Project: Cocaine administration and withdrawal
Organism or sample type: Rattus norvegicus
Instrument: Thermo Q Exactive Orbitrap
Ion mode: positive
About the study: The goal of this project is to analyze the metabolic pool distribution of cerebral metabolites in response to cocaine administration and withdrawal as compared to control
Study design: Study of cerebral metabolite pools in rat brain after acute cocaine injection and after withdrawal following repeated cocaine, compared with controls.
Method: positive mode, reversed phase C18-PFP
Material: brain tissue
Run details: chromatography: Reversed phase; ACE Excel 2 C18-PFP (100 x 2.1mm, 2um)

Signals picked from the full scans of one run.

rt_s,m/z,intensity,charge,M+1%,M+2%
338,271.3,3.9e4,-,-,-
338,605.5,3.7e4,-,-,-
338,103.2,3.7e4,-,-,-
339,398.1,7.7e4,1,36,-
339,256.5,6.5e4,-,-,-
339,282.4,4.9e4,-,-,-
339,623.8,3.9e4,-,-,-
339,403.4,4.0e4,-,-,-
339,350.3,3.3e4,-,-,-
339,346.1,1.2e5,-,-,-
339,343.0,8.8e4,-,-,-
339,351.3,8.8e4,-,-,-
339,760.5,6.5e4,1,60,-
339,464.5,4.5e4,-,-,-
339,732.5,4.3e4,-,-,-
339,340.4,3.6e4,-,-,-
339,906.4,3.6e4,-,-,-
339,569.3,3.6e4,-,-,-
339,849.6,3.5e4,-,-,-
340,718.3,1.3e5,1,61,-
340,782.5,9.5e4,1,63,26
340,563.3,9.2e4,1,29,-
340,690.3,8.1e4,-,-,-
340,553.1,7.0e4,1,48,-
340,345.1,6.6e4,-,-,-
340,565.2,6.1e4,-,-,-
340,352.4,5.8e4,-,-,-
340,547.4,5.4e4,1,41,-
340,754.5,5.2e4,1,56,-
340,363.2,4.9e4,-,-,-
340,731.4,4.6e4,-,-,-
340,661.5,4.5e4,-,-,-
340,341.1,4.5e4,-,-,-
340,255.1,4.3e4,-,-,-
340,573.3,4.1e4,-,-,-
340,655.6,4.1e4,-,-,-
340,567.4,4.0e4,-,-,-
340,647.5,3.6e4,-,-,-
340,460.2,3.6e4,-,-,-
340,751.0,3.4e4,-,-,-
340,689.5,3.3e4,-,-,-
340,654.4,3.3e4,-,-,-
340,370.4,3.2e4,-,-,-
340,648.6,1.2e5,-,-,-
340,709.8,6.6e4,-,-,-
340,325.3,5.6e4,-,-,-
340,344.2,5.1e4,-,-,-
340,342.3,4.5e4,-,-,-
340,907.8,4.3e4,-,-,-
340,96.3,4.2e4,-,-,-
340,713.4,3.4e4,-,-,-
341,708.4,6.8e4,1,70,-
341,465.1,3.2e4,-,-,-
341,305.3,1.2e5,-,-,-
341,682.4,7.7e4,-,-,-
341,160.4,4.7e4,-,-,-
341,390.2,4.5e4,-,-,-
341,367.3,3.7e4,-,-,-
341,432.2,3.1e4,-,-,-
341,607.5,6.4e4,-,-,-
341,656.3,6.1e4,1,55,-
341,359.2,5.2e4,-,-,-
341,288.4,4.7e4,-,-,-
341,691.4,4.1e4,-,-,-
341,527.2,3.9e4,-,-,-
341,361.2,3.8e4,-,-,-
341,330.1,3.5e4,-,-,-
342,662.4,8.5e4,-,-,-
342,606.3,8.1e4,-,-,-
342,906.9,4.2e4,-,-,-
342,500.3,3.2e4,-,-,-
342,256.7,5.5e4,-,-,-
342,603.5,3.5e4,-,-,-
343,890.9,4.0e4,1,53,-
343,485.3,3.6e4,-,-,-
343,533.7,3.5e4,-,-,-
343,584.3,3.3e4,-,-,-
343,458.3,3.1e4,-,-,-
343,467.2,3.1e4,-,-,-
343,879.5,4.9e4,1,58,-
343,878.7,4.9e4,-,-,-
343,339.3,4.3e4,-,-,-
343,476.4,4.2e4,-,-,-
343,617.4,3.8e4,1,65,-
343,527.6,3.5e4,-,-,-
343,353.3,1.3e5,-,-,-
343,331.3,9.0e4,-,-,-
343,337.3,8.9e4,1,30,-
343,298.2,7.6e4,-,-,-
343,303.3,7.4e4,-,-,-
343,733.5,5.5e4,-,-,-
343,281.2,4.6e4,-,-,-
343,389.2,4.5e4,-,-,-
343,906.3,4.2e4,-,-,-
343,623.2,4.2e4,-,-,-
343,915.8,3.8e4,1,56,-
343,476.7,3.8e4,-,-,-
343,616.5,3.4e4,-,-,-
343,516.5,3.3e4,-,-,-
343,625.4,3.3e4,-,-,-
343,888.4,3.2e4,-,-,-
343,912.4,3.2e4,-,-,-
344,605.4,4.5e4,-,-,-
344,540.2,3.8e4,-,-,-
344,502.5,3.5e4,-,-,-
344,366.4,3.3e4,-,-,-
344,160.3,3.9e4,-,-,-
345,362.2,3.4e4,-,-,-
346,721.3,1.2e5,-,-,-
346,380.6,1.2e5,-,-,-
346,369.7,1.1e5,-,-,-
346,538.3,1.1e5,1,43,-
346,720.5,4.8e4,-,-,-
346,361.2,7.9e4,-,-,-
346,381.3,5.9e4,-,-,-
346,308.2,4.7e4,-,-,-
346,780.3,4.1e4,-,-,-
347,274.3,3.6e4,-,-,-
347,96.4,7.4e4,-,-,-
347,315.2,6.8e4,-,-,-
347,288.6,4.9e4,-,-,-
347,566.3,4.3e4,-,-,-
347,324.2,4.3e4,-,-,-
347,484.0,3.1e4,-,-,-
348,299.5,3.9e4,-,-,-
348,268.8,3.1e4,-,-,-
349,797.9,6.2e4,1,25,-
349,332.1,5.7e4,-,-,-
350,256.8,6.9e4,1,21,-
350,370.2,3.9e4,-,-,-
350,637.7,3.3e4,-,-,-
350,374.8,6.8e4,-,-,-
350,663.4,6.2e4,-,-,-
350,466.5,5.6e4,-,-,-
350,639.8,5.3e4,1,46,-
350,808.4,4.4e4,-,-,-
350,598.2,3.9e4,-,-,-
350,365.2,3.9e4,-,-,-
350,596.4,3.8e4,-,-,-
351,633.3,8.4e4,-,-,-
351,634.3,6.4e4,-,-,-
351,556.3,4.3e4,-,-,-
351,641.6,3.8e4,-,-,-
351,763.4,3.6e4,-,-,-
351,301.2,3.5e4,-,-,-
351,888.6,3.1e4,-,-,-
351,284.3,6.2e4,-,-,-
351,599.5,5.8e4,-,-,-
351,664.4,4.8e4,1,67,-
351,600.6,4.6e4,1,60,-
351,637.3,4.3e4,-,-,-
351,668.5,3.9e4,-,-,-
351,671.5,3.6e4,-,-,-
351,581.3,3.6e4,-,-,-
351,698.4,3.3e4,-,-,-
351,356.2,3.3e4,-,-,-
351,355.3,3.2e4,-,-,-
351,691.5,3.1e4,-,-,-
352,815.7,1.1e5,1,55,-
352,614.3,1.0e5,-,-,-
352,405.8,7.9e4,-,-,-
352,417.0,7.6e4,-,-,-
352,104.4,5.4e4,-,-,-
352,793.3,5.0e4,1,58,-
352,582.3,5.0e4,-,-,-
352,612.4,4.4e4,-,-,-
352,397.2,4.0e4,-,-,-
352,521.6,4.0e4,-,-,-
352,688.2,3.3e4,-,-,-
352,675.4,3.3e4,-,-,-
352,196.2,3.2e4,-,-,-
352,898.5,3.1e4,1,79,-
352,758.4,4.6e4,-,-,-
352,642.2,4.3e4,-,-,-
352,730.2,3.3e4,1,61,-
352,584.3,3.1e4,-,-,-
353,613.6,8.2e4,-,-,-
353,615.3,6.8e4,1,56,-
353,369.1,5.7e4,-,-,-
353,283.3,5.2e4,-,-,-
353,449.6,4.6e4,-,-,-
353,629.3,4.1e4,-,-,-
353,635.3,4.0e4,-,-,-
353,882.0,3.9e4,-,-,-
353,914.6,3.9e4,-,-,-
353,759.4,3.6e4,-,-,-
353,401.2,3.4e4,-,-,-
353,709.4,3.3e4,-,-,-
353,904.7,3.2e4,-,-,-
353,693.5,3.1e4,-,-,-
353,609.3,1.1e5,-,-,-
353,371.1,9.6e4,-,-,-
353,619.5,8.5e4,1,55,-
353,780.4,8.2e4,-,-,-
353,621.3,7.0e4,-,-,-
353,603.3,6.8e4,-,-,-
353,492.5,6.4e4,1,47,-
353,905.5,4.9e4,-,-,-
353,627.2,4.7e4,1,55,-
353,728.3,4.6e4,-,-,-
353,372.2,4.5e4,-,-,-
353,373.1,4.2e4,-,-,-
353,203.1,4.2e4,-,-,-
353,907.0,3.8e4,-,-,-
353,478.5,3.8e4,-,-,-
353,715.5,3.4e4,-,-,-
353,714.5,3.4e4,-,-,-
353,723.2,3.4e4,1,54,-
353,353.3,3.4e4,-,-,-
353,913.5,3.1e4,-,-,-
353,736.4,3.1e4,-,-,-
354,167.1,1.1e5,1,18,-
354,390.4,7.3e4,-,-,-
354,618.6,5.7e4,-,-,-
354,591.3,5.1e4,1,58,-
354,637.5,5.0e4,1,55,-
354,902.6,4.7e4,-,-,-
354,623.2,4.4e4,-,-,-
354,729.2,4.1e4,-,-,-
354,464.9,4.0e4,-,-,-
354,379.3,3.9e4,-,-,-
354,327.3,3.6e4,-,-,-
354,865.1,3.6e4,-,-,-
354,368.4,3.5e4,-,-,-
354,876.6,3.4e4,-,-,-
354,723.6,3.2e4,1,56,-
354,632.3,1.1e5,-,-,-
354,387.4,6.8e4,-,-,-
354,370.5,6.1e4,-,-,-
354,697.4,4.2e4,-,-,-
354,631.6,3.9e4,-,-,-
354,973.6,3.5e4,-,-,-
354,977.3,3.1e4,-,-,-
354,737.7,5.3e4,-,-,-
354,750.7,5.2e4,1,54,-
354,282.6,4.1e4,-,-,-
355,375.5,9.9e4,-,-,-
355,749.7,3.7e4,-,-,-
355,164.9,6.3e4,-,-,-
355,274.5,3.2e4,-,-,-
356,200.3,3.4e4,-,-,-
357,206.2,3.2e4,-,-,-
358,882.4,8.1e4,1,76,-
358,264.4,6.3e4,-,-,-
359,826.8,9.7e4,-,-,-
359,890.2,7.5e4,-,-,-
359,680.9,5.1e4,-,-,-
359,979.5,4.1e4,1,37,-
359,873.3,3.5e4,-,-,-
359,758.6,3.4e4,-,-,-
359,692.2,1.2e5,-,-,-
359,495.1,1.1e5,-,-,-
359,742.4,1.0e5,1,35,-
359,495.9,9.5e4,1,45,-
359,618.8,8.2e4,-,-,-
359,888.0,8.0e4,1,63,-
359,634.9,7.8e4,-,-,-
359,891.1,7.3e4,1,78,-
359,884.3,7.0e4,-,-,-
359,429.1,5.6e4,-,-,-
359,612.4,5.5e4,-,-,-
359,992.8,5.2e4,-,-,-
359,963.6,4.4e4,1,42,-
359,999.6,4.4e4,-,-,-
359,708.9,4.0e4,-,-,-
359,784.4,4.0e4,-,-,-
359,399.0,3.9e4,-,-,-
359,756.9,3.7e4,-,-,-
359,422.4,3.7e4,-,-,-
359,995.3,3.7e4,1,76,-
359,471.6,3.7e4,-,-,-
359,674.7,3.6e4,-,-,-
359,468.1,3.5e4,-,-,-
359,966.6,3.4e4,-,-,-
359,712.7,3.2e4,-,-,-
360,693.4,1.4e5,-,-,-
360,409.7,1.4e5,-,-,-
360,604.2,1.4e5,1,38,-
360,814.7,1.2e5,-,-,-
360,603.4,1.1e5,-,-,-
360,408.5,7.6e4,-,-,-
360,822.0,6.8e4,-,-,-
360,453.3,6.6e4,-,-,-
360,883.1,6.4e4,-,-,-
360,661.2,5.8e4,-,-,-
360,893.2,5.6e4,-,-,-
360,627.5,4.8e4,-,-,-
360,770.9,4.7e4,-,-,-
360,913.0,4.7e4,1,61,-
360,496.5,4.7e4,-,-,-
360,538.2,4.5e4,-,-,-
360,956.0,4.5e4,-,-,-
360,923.5,4.5e4,-,-,-
360,998.8,4.2e4,-,-,-
360,680.5,4.1e4,-,-,-
360,645.1,4.0e4,-,-,-
360,822.6,4.0e4,-,-,-
360,928.7,4.0e4,1,89,-
360,438.9,4.0e4,-,-,-
360,773.2,4.0e4,-,-,-
360,997.9,3.9e4,-,-,-
360,786.2,3.8e4,1,58,-
360,911.1,3.8e4,-,-,-
360,528.3,3.7e4,1,56,-
360,744.7,3.4e4,-,-,-
360,673.7,3.3e4,-,-,-
360,684.2,3.2e4,-,-,-
360,858.4,3.2e4,-,-,-
360,916.0,3.2e4,-,-,-
360,949.5,3.1e4,-,-,-
360,694.3,1.4e5,-,-,-
360,788.8,5.1e4,1,47,-
360,786.8,4.5e4,-,-,-
360,970.9,4.3e4,-,-,-
360,490.2,4.3e4,1,49,-
360,827.2,3.8e4,-,-,-
360,785.3,3.6e4,-,-,-
360,635.4,3.6e4,-,-,-
360,498.1,3.5e4,-,-,-
361,687.6,1.1e5,-,-,-
361,533.5,6.8e4,1,56,-
361,536.1,6.8e4,1,40,-
361,666.2,6.5e4,-,-,-
361,510.2,6.0e4,-,-,-
361,440.1,4.1e4,-,-,-
361,633.2,3.9e4,-,-,-
361,922.7,3.5e4,-,-,-
361,329.9,1.3e5,-,-,-
361,207.8,1.2e5,-,-,-
361,256.9,1.2e5,-,-,-
361,206.1,1.1e5,-,-,-
361,288.3,9.3e4,-,-,-
361,254.6,4.9e4,-,-,-
361,249.1,4.7e4,-,-,-
361,318.6,3.5e4,-,-,-
361,256.2,3.3e4,-,-,-
361,632.2,3.3e4,-,-,-
361,550.3,3.1e4,-,-,-
361,229.1,3.1e4,-,-,-
361,286.2,3.1e4,-,-,-
361,328.1,8.0e4,-,-,-
361,274.8,5.4e4,-,-,-
361,271.0,4.4e4,-,-,-
361,354.5,4.0e4,-,-,-
361,313.2,3.8e4,-,-,-
361,315.9,3.4e4,-,-,-
361,312.0,3.3e4,-,-,-
362,203.2,5.6e4,-,-,-
362,262.8,4.0e4,-,-,-
363,274.2,3.6e4,-,-,-
363,610.3,1.3e5,-,-,-
363,96.6,4.1e4,-,-,-
364,282.1,4.6e4,-,-,-
365,409.1,1.1e5,-,-,-
365,376.1,4.3e4,-,-,-
365,486.2,3.3e4,-,-,-
367,728.2,6.4e4,-,-,-
367,602.4,5.6e4,-,-,-
367,729.2,4.9e4,-,-,-
367,689.4,3.5e4,1,47,-
368,611.4,8.8e4,-,-,-
368,660.3,8.1e4,-,-,-
368,688.3,4.4e4,-,-,-
368,632.1,4.0e4,-,-,-
368,654.3,3.6e4,-,-,-
368,415.0,3.3e4,-,-,-
368,576.4,3.3e4,-,-,-
368,658.2,9.0e4,1,59,-
368,411.1,6.5e4,-,-,-
368,393.2,6.1e4,-,-,-
368,606.4,6.0e4,-,-,-
368,410.3,4.8e4,-,-,-
368,414.2,3.6e4,-,-,-
368,593.3,3.3e4,-,-,-
368,642.2,3.3e4,-,-,-
368,656.4,3.2e4,1,55,-
368,861.9,3.1e4,-,-,-
369,596.3,4.2e4,-,-,-
369,412.1,3.1e4,-,-,-
369,593.7,3.8e4,-,-,-
369,531.5,3.7e4,-,-,-
369,254.9,3.6e4,-,-,-
370,532.1,1.3e5,1,41,19
370,594.4,6.2e4,-,-,-
370,314.2,4.7e4,-,-,-
370,906.8,4.0e4,1,83,-
370,419.2,3.4e4,-,-,-
370,205.0,1.1e5,-,-,-
370,234.0,4.1e4,-,-,-
372,423.1,5.9e4,1,44,-
372,904.5,3.2e4,-,-,-
373,141.2,1.3e5,-,-,-
373,636.3,7.8e4,1,45,-
373,251.1,8.1e4,-,-,-
373,300.2,6.3e4,-,-,-
373,279.2,4.7e4,-,-,-
373,638.3,4.6e4,1,51,-
374,268.7,1.1e5,-,-,-
374,607.6,7.3e4,-,-,-
374,662.2,3.7e4,-,-,-
